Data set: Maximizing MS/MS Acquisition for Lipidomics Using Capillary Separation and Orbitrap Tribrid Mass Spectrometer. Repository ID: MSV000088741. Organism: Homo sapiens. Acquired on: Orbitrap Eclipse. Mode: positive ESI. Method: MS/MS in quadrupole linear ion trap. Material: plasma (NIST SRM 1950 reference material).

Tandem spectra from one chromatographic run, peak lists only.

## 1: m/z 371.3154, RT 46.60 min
Large:
72.977,91.008,111.061,129.019,284.994,287.047,357.074
Medium:
56.985,70.992,92.038,93.060,101.089,130.025,130.981,186.956,271.026,286.070,301.261,302.954,354.995,359.658,360.007

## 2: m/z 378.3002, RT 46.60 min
Large:
102.136
Medium:
105.087,336.123
Small:
56.906,59.929,81.090,88.022,99.018,121.009,139.006,148.943,165.096,185.160,191.115,223.154,284.003,287.885,316.683,332.303,335.270,343.424,360.262

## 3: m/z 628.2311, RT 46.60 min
Large:
73.062,88.011,102.077,166.941,221.081,221.984,223.156,225.110,227.158,239.216,240.125,241.050,284.925,297.067,299.165,301.036,341.284,355.003,355.328,368.893,371.183,437.803

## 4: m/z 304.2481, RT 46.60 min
Large:
69.075,111.131
Medium:
88.119,99.040,112.970,198.991
Small:
56.979,71.027,81.081,89.045,94.983,96.960,102.122,141.894,142.955,144.983,204.073,215.099,216.105,258.132,262.255,287.170

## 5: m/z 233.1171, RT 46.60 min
Large:
56.974,59.025,68.950,83.047,95.095,107.142,121.017,158.991,163.102,177.093,215.158
Medium:
80.972,105.114,109.084,131.090,145.100,148.981,175.160,177.879,187.039,197.183,204.956

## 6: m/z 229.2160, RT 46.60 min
Large:
68.980,100.099
Medium:
54.947,56.928,66.932,73.061,81.105,83.044,85.053,88.007,95.054,97.035,105.039,108.118,109.044,111.040,114.149,115.054,123.002,142.032,151.020,183.044

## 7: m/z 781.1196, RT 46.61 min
Large:
184.185,524.844,552.088,583.917
Medium:
85.967,146.888,356.794,467.831,483.072,514.946,524.044,546.838,551.135,576.558,584.265,598.296,598.603,611.024,704.403,721.150,722.541,763.237

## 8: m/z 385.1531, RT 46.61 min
Large:
149.038,167.087,223.090,225.035,227.072,241.087
Medium:
72.964,74.003,91.050,150.985,169.111,221.051,221.955,226.193,239.050,239.965,297.097,297.852,299.024,300.940,358.915,369.371

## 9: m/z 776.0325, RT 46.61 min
Large:
386.848,428.811,429.826,470.761,513.898,545.721,581.915,594.975,608.993,719.032
Medium:
387.688,403.744,471.992,512.943,514.320,516.603,517.769,518.695,529.816,545.049,555.907,580.917

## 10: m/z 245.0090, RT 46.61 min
Large:
54.965,55.978,83.078,98.957,109.063,118.927,144.902,160.992,162.982
Medium:
73.022,86.016,105.072,110.997,125.070,147.104,158.983,170.991,174.962,182.935,203.059,217.176,218.920

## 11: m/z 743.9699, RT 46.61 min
Large:
286.311,498.805,513.884,540.859,622.871
Medium:
184.020,359.029,386.760,401.751,415.051,428.858,443.781,456.414,456.861,470.932,471.950,485.862,513.005,527.893,580.814,623.635,704.022

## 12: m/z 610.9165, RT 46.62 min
Large:
355.053,356.115
Medium:
90.994,238.913,240.040,243.059,285.035,299.020,299.973,356.735,373.256,374.046,384.729,415.951,419.929,420.394,426.881,442.335,483.712,510.875,511.365,515.093

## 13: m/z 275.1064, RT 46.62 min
Large:
105.042,197.156
Medium:
56.938,68.915,81.008,95.044,106.948,109.009,121.058,123.017,132.962,135.161,149.000,161.016,163.129,173.046,177.189,187.128,200.934,215.070,219.173,257.199

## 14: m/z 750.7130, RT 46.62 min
Large:
88.042
Medium:
361.334,387.255,626.560
Small:
85.037,88.997,118.965,147.066,184.063,185.986,341.166,390.299,439.807,467.253,497.289,507.095,534.974,561.317,585.758,604.441,626.862,663.314

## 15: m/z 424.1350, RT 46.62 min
Large:
99.093,353.740
Medium:
89.038,101.105,102.074,133.014,181.879,352.064,354.237,382.038,383.806
Small:
69.025,87.947,142.027,166.941,202.119,215.011,268.299,285.143,303.211,304.339,367.959

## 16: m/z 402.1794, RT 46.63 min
Large:
99.028,100.075,171.056,221.061,222.034,225.095,226.054,239.082,240.019,296.105,300.019
Medium:
91.025,149.078,149.845,166.906,167.912,184.920,226.903,228.054,295.177,313.179,314.116

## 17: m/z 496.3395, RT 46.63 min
Large:
104.081,184.090,496.344
Medium:
86.066,133.078,313.235,440.144,478.360
Small:
85.069,88.979,95.080,240.097,258.040,283.111,340.712,383.190,384.050,419.066,443.179,478.711,479.122,479.543

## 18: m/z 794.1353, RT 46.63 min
Large:
102.131,184.148
Medium:
466.776,485.040,550.807,551.233,583.067
Small:
121.145,301.002,354.391,386.075,392.266,425.797,428.826,480.124,482.027,509.043,556.047,599.012,604.705,691.618,749.397

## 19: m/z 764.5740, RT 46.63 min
Large:
102.100
Medium:
103.135,184.222,203.147,658.912
Small:
141.918,149.099,174.220,186.136,204.260,286.165,467.402,531.182,568.921,571.631,577.464,581.839,588.539,602.304,623.705,635.371,685.306

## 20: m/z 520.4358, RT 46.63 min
Large:
87.986,104.110,184.121
Medium:
74.074,86.059,148.910,159.032,264.136,298.884,299.253,299.968,369.774,374.325,461.531,485.453,502.395
Small:
100.000,161.052,167.046,259.208,284.845,344.918

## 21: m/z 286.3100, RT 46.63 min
Large:
56.967
Medium:
59.914,68.967,85.116,87.892,89.121,96.964,100.030,107.105,111.134,139.116,145.023,153.060,163.048,223.024,225.940,233.296,241.028,243.800,244.180,269.008,270.125

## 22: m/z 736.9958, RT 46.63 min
Large:
74.090,426.685,468.914,511.030,552.976,619.950,658.911
Medium:
356.917,397.937,400.071,400.916,427.066,441.750,483.718,509.751,511.924,524.889,525.699,526.125,557.972,585.284,616.858

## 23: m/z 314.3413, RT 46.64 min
Large:
54.958,81.090,91.054,92.002,148.944,225.121
Medium:
56.940,79.038,99.023,149.905
Small:
68.922,71.068,73.036,83.103,84.951,88.020,95.021,97.031,111.011,123.062,152.978,226.057

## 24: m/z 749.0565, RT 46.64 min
Large:
88.040
Medium:
73.993,99.125,101.983,184.185,411.941,454.140,474.762,482.755,516.555,552.023,569.540,597.584,625.464,652.554,660.864
Small:
464.708,466.739,486.267,531.423,579.839,730.774

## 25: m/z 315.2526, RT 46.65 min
Large:
54.945,56.973,81.107,91.067,121.124,139.069,149.042,203.071,226.106
Medium:
55.979,68.980,82.114,83.038,92.059,93.051,97.089,111.061,149.885,150.977,185.040,225.042,226.996

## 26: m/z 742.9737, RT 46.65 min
Large:
383.751,411.730,426.718,453.823,495.924,510.744,537.936,619.964
Medium:
183.996,412.139,426.028,440.849,467.896,468.780,509.725,513.896,524.916,537.006,569.954,570.644,577.598,578.045

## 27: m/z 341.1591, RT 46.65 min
Large:
72.936,91.088,99.034,324.992
Medium:
54.929,71.077,95.069
Small:
56.949,75.011,81.082,92.990,105.033,109.040,173.028,181.958,250.033,253.145,269.055,277.237,280.829,284.959,299.037

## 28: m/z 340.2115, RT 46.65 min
Large:
56.956,58.952,70.994,96.978,126.054,165.009,213.254,276.923
Medium:
54.916,84.981,88.090,101.966,151.029,162.965,177.079,193.131,231.098,240.153,267.252,280.100,305.349,322.398

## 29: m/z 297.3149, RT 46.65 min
Large:
54.959,57.040,225.127,227.036
Medium:
68.992,71.053,73.019,80.964,83.051,85.092,91.048,93.028,97.058,111.088,133.056,139.089,149.059,199.132,225.928,229.014,281.306,282.975

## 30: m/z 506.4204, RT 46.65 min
Large:
88.113
Medium:
74.054
Small:
58.011,70.082,85.982,113.034,121.015,123.164,132.944,150.875,209.266,225.065,227.909,284.782,333.365,360.919,369.320,406.206,420.098,445.853,476.225,485.277

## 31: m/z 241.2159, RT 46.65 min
Large:
55.021,57.047,68.920,83.042,104.978,111.140,185.182,223.051
Medium:
70.956,80.974,85.027,95.107,114.145,121.147,123.143,129.010,138.893,156.992,159.015,171.070,180.939,213.219

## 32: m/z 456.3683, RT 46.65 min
Large:
102.118
Medium:
74.014,84.964,295.160,306.333,358.382,400.939
Small:
100.915,123.087,131.060,154.965,175.189,231.265,283.261,289.231,297.171,315.359,334.699,337.065,351.173,356.317,357.221

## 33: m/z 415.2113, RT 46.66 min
Large:
119.134,120.123
Medium:
70.999,72.975,91.039,102.070,111.127,129.060,202.106,255.109,310.235,345.263,345.931
Small:
59.953,92.063,133.122,135.097,136.034,159.077,205.087,216.253,273.341

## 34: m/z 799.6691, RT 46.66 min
Large:
184.051
Medium:
141.861
Small:
81.071,95.107,102.079,103.037,185.118,242.083,312.269,326.853,453.378,469.425,521.179,535.275,633.236,675.779,682.058,712.482,740.308,763.907,781.597,782.086

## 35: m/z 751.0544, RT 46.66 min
Large:
88.098
Medium:
89.064,354.868,386.831,467.072,467.751,520.801,538.884,540.058,542.848,552.808,557.398,562.923,604.930,606.941,631.131
Small:
118.878,381.845,509.080,523.104,548.845,645.781

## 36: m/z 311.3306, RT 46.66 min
Large:
221.093,225.008,238.998
Medium:
56.893,68.964,73.045,91.096
Small:
71.058,81.035,85.020,95.070,97.011,101.028,102.023,109.088,111.039,122.973,135.017,149.120,226.830,227.214,293.115

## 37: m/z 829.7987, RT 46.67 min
Large:
523.555,570.610
Medium:
95.026,184.057,299.113,646.474
Small:
70.890,85.088,111.129,122.905,135.067,165.045,225.196,253.141,254.245,272.275,392.343,426.836,525.887,563.394,571.581,770.599

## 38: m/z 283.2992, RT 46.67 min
Large:
88.050,142.027
Medium:
54.977
Small:
57.034,69.016,71.073,80.964,83.014,95.095,97.047,268.828

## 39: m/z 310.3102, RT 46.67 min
Large:
56.991,58.973,100.969
Medium:
59.926,68.929,71.079,80.932,83.038,85.080,86.031,88.099,97.068,108.977,111.078,123.005,135.041,139.069,149.072,180.953,252.113,264.964,293.316

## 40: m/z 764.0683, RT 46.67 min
Large:
102.101
Medium:
103.078,287.188,427.109,476.793,511.529,533.738,620.646,620.967,666.291
Small:
89.121,95.956,184.021,223.128,284.131,441.791,482.092,483.000,484.115,501.409,513.049,538.867

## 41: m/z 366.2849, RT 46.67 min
Large:
56.968,59.042,101.056,111.050
Medium:
54.975,69.087,71.022,74.058,82.950,95.061,96.949,99.014,100.045,109.120,115.064,117.064,123.051,263.972,281.898,323.980,331.269,349.323

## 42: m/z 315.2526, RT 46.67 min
Large:
54.930,56.983,80.964,85.044,91.019,92.041,102.131,121.039,123.115,139.084,140.176,148.973,149.978,175.951,202.914,203.930,216.032,224.848
Medium:
96.083,151.125,255.077,298.921

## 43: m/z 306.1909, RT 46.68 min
Large:
99.072
Medium:
57.005,72.939,95.031,97.130,110.872,113.145,136.043,137.901,174.082,199.148,215.058,218.171,258.086,264.159
Small:
82.044,107.080,125.169,199.806,220.204,236.125,288.053

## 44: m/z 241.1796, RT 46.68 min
Large:
54.921,56.938,69.053,83.052,97.033,241.177
Medium:
70.952,81.010,85.031,91.068,95.120,102.139,104.995,109.133,111.086,123.114,125.007,139.132,180.985,185.023,199.019,223.114

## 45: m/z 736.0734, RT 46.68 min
Large:
74.087,383.771,425.862,439.715,467.762,509.863,551.828,584.140,619.029,620.630,621.035,658.037
Medium:
255.917,400.345,444.777,454.261,468.878,512.132,551.223,556.854,607.433,656.912

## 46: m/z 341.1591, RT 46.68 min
Large:
56.941,73.016,74.034,90.979,99.047,325.943
Medium:
57.922,69.041,71.063,83.008,85.023,88.009,92.034,100.105,102.086,108.982,125.003,162.958,223.166,259.967,299.895,324.998

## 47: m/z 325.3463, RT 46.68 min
Large:
56.974,69.013,83.034,85.075,97.105
Medium:
66.923,81.015,86.935,94.869,105.124,110.981,121.099,134.965,136.133,167.024,191.083,194.924,199.170,241.292,243.022,265.192,307.097

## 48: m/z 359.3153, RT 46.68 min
Large:
99.006,100.104
Medium:
56.958,71.094,72.942,81.083,83.031,85.096,95.068,96.961,123.014,177.142,226.070,269.195,270.189,341.204
Small:
91.026,104.961,121.034,158.909,225.093,237.938

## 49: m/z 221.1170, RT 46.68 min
Large:
72.972,73.968,91.015,91.975
Medium:
56.929,74.981,86.973,87.944,96.045,137.986,162.176,165.997,176.014,180.044
Small:
58.018,124.129,133.095,137.106,164.905,178.975,194.136,204.217

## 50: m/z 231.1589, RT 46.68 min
Large:
56.923,68.985,80.959,94.976,100.965,107.103,109.067,111.067,115.037,119.074,121.047,134.995,144.052,147.041,148.997,161.122,170.901,173.116,175.081,188.913,203.170,213.189

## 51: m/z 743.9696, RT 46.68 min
Large:
74.003,88.071,184.127,286.269,287.317
Medium:
124.934,183.820,359.894,457.662,472.461,480.878,496.767,498.567,512.548,514.787,541.836,547.533,548.809,578.677,581.929,624.112,663.483

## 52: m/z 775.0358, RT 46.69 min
Large:
314.299,315.268,509.914
Medium:
183.995,224.824,356.044,383.761,425.872,440.840,466.822,467.860,482.660,513.814,514.744,524.988,525.967,541.932,563.896,577.955,590.923,605.045,715.045

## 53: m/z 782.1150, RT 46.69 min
Large:
184.062
Medium:
552.980,585.005
Small:
86.100,104.132,124.986,146.973,356.736,426.718,427.024,441.664,442.690,468.056,468.901,483.776,484.923,510.985,525.832,599.598,723.477

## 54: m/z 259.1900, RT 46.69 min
Large:
55.031,57.056,69.000,81.045,83.086,93.035,95.073,101.124,109.052,111.102,123.003,129.034,147.052,149.016,175.040,185.129,189.133,203.151,217.022
Medium:
121.115,133.160,158.980

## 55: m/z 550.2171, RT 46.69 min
Large:
356.713,384.716,426.865,468.865
Medium:
220.948,222.026,239.064,240.051,240.967,510.953
Small:
222.864,223.251,224.037,225.107,226.119,227.049,228.054,241.924,301.060,370.995,372.115,426.030

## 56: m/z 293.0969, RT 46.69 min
Large:
101.055,123.051
Medium:
56.969,58.925,71.023,149.070,163.010,177.138,180.941,191.013,197.090,209.127,233.219,251.167
Small:
81.030,82.887,85.089,94.933,109.096,121.026,137.169,275.229

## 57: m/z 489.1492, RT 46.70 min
Large:
74.045,105.076,123.036,410.996,418.797,419.205
Medium:
59.045,118.938,120.057,148.952,166.945,172.901,225.200,358.866,359.179,374.825,401.222,411.422,429.363,433.155,454.325,460.414

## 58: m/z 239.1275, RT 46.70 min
Large:
56.915,90.959,105.102,221.060
Medium:
58.978,69.091,70.963,72.988,81.043,85.080,89.034,95.032,97.107,102.117,109.079,123.081,133.059,137.127,149.116,163.109,178.980,193.051

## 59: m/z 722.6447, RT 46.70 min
Large:
74.029
Medium:
88.087,102.116,183.973,364.687,493.365,570.807,598.577,607.122,704.481
Small:
110.975,283.341,291.150,304.328,353.023,368.056,400.745,534.053,537.007,576.491,585.882,622.453

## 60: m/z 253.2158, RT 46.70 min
Large:
57.036,80.985,95.128,98.952,141.100,179.014,197.111
Medium:
54.968,66.947,68.985,70.963,83.007,97.010,109.109,121.003,123.035,154.954,175.093,207.238,211.144,228.966,235.051
